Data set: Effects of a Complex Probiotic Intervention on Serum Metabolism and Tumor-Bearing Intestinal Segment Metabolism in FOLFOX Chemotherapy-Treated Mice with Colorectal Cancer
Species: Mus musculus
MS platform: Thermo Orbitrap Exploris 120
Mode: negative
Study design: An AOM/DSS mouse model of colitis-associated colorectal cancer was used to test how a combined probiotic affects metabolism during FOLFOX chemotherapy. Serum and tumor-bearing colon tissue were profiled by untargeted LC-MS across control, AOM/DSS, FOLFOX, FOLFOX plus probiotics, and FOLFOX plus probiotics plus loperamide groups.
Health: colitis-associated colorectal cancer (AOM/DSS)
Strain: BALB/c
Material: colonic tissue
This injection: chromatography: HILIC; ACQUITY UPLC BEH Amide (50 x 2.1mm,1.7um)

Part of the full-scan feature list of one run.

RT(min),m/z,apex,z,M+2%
0.97,172.957,1.5e5,-,-
0.98,202.071,1.8e6,1,-
0.98,113.024,8.9e5,-,-
0.98,162.939,5.6e5,-,-
0.98,265.067,5.6e5,-,-
0.98,159.029,4.5e5,-,-
0.98,143.991,4.1e5,-,-
0.98,262.092,3.5e5,-,-
0.98,272.038,2.8e5,-,-
0.98,207.952,2.5e5,-,-
0.98,255.011,2.3e5,-,-
0.98,212.040,2.1e5,-,-
0.98,196.985,1.7e5,-,-
0.98,183.986,1.3e5,-,-
0.99,146.965,1.8e6,-,-
0.99,156.990,1.6e6,-,-
0.99,201.025,1.3e6,1,13
0.99,217.002,1.1e6,-,-
0.99,131.034,7.0e5,-,-
0.99,181.011,2.6e5,-,-
0.99,366.132,2.4e5,-,-
0.99,119.017,1.6e5,-,-
0.99,219.977,1.6e5,-,-
0.99,323.061,1.4e5,-,-
0.99,159.965,1.4e5,-,-
1.00,311.222,1.2e6,1,-
1.00,144.030,3.5e5,-,-
1.00,165.022,1.8e5,-,-
1.02,473.325,1.5e5,-,-
1.02,377.268,1.5e5,-,-
1.02,85.004,1.4e5,-,-
1.02,123.902,1.4e5,-,-
1.03,149.045,1.5e6,-,-
1.03,209.066,6.5e5,-,-
1.03,550.193,1.6e5,-,-
1.03,203.128,1.5e5,-,-
1.04,238.048,9.0e5,-,-
1.04,135.920,7.4e5,-,-
1.04,449.242,5.9e5,1,38
1.04,132.946,2.4e5,-,-
1.04,118.969,2.2e5,-,-
1.04,467.213,1.9e5,-,-
1.04,193.024,1.4e5,-,-
1.05,119.946,1.9e6,-,-
1.05,209.948,8.6e5,-,-
1.05,134.047,8.6e5,-,-
1.05,303.137,7.7e5,-,-
1.05,135.894,6.6e5,-,-
1.05,121.944,6.0e5,-,-
1.05,465.216,5.9e5,-,-
1.05,116.972,5.8e5,-,-
1.05,321.093,4.8e5,-,-
1.05,485.219,3.5e5,-,-
1.05,240.045,3.1e5,-,-
1.05,523.174,2.8e5,-,-
1.05,342.076,2.6e5,-,-
1.05,339.113,2.5e5,-,-
1.05,137.917,2.5e5,-,-
1.05,226.976,2.0e5,-,-
1.05,525.172,2.0e5,-,-
1.05,214.020,1.9e5,-,-
1.05,871.579,1.5e5,1,-
1.05,317.017,1.4e5,-,-
1.06,369.227,1.5e6,1,-
1.06,501.193,8.9e5,1,65
1.06,340.079,8.6e5,-,-
1.06,409.090,6.0e5,-,-
1.06,224.067,6.0e5,-,-
1.06,182.929,4.9e5,-,-
1.06,820.560,4.8e5,-,-
1.06,821.563,4.4e5,1,22
1.06,387.192,2.8e5,-,-
1.06,485.090,2.7e5,-,-
1.06,367.224,2.7e5,-,-
1.06,170.023,2.4e5,-,-
1.06,171.888,2.4e5,-,-
1.06,236.092,2.3e5,-,-
1.06,96.969,2.2e5,-,-
1.06,508.293,2.2e5,-,-
1.06,152.883,2.0e5,-,-
1.06,310.057,1.9e5,-,-
1.06,168.033,1.9e5,-,-
1.06,329.189,1.9e5,-,-
1.06,487.216,1.8e5,-,-
1.06,244.022,1.8e5,-,-
1.06,168.857,1.8e5,-,-
1.06,258.054,1.8e5,-,-
1.06,137.891,1.7e5,-,-
1.06,166.860,1.6e5,-,-
1.06,308.000,1.6e5,-,-
1.06,226.972,1.5e5,-,-
1.06,488.090,1.5e5,-,-
1.06,261.054,1.4e5,-,-
1.06,266.043,1.4e5,-,-
1.06,240.019,1.4e5,-,-
1.07,794.544,1.0e6,1,47
1.07,367.044,9.1e5,-,-
1.07,816.529,8.8e5,1,45
1.07,844.560,6.9e5,1,55
1.07,792.528,6.0e5,1,-
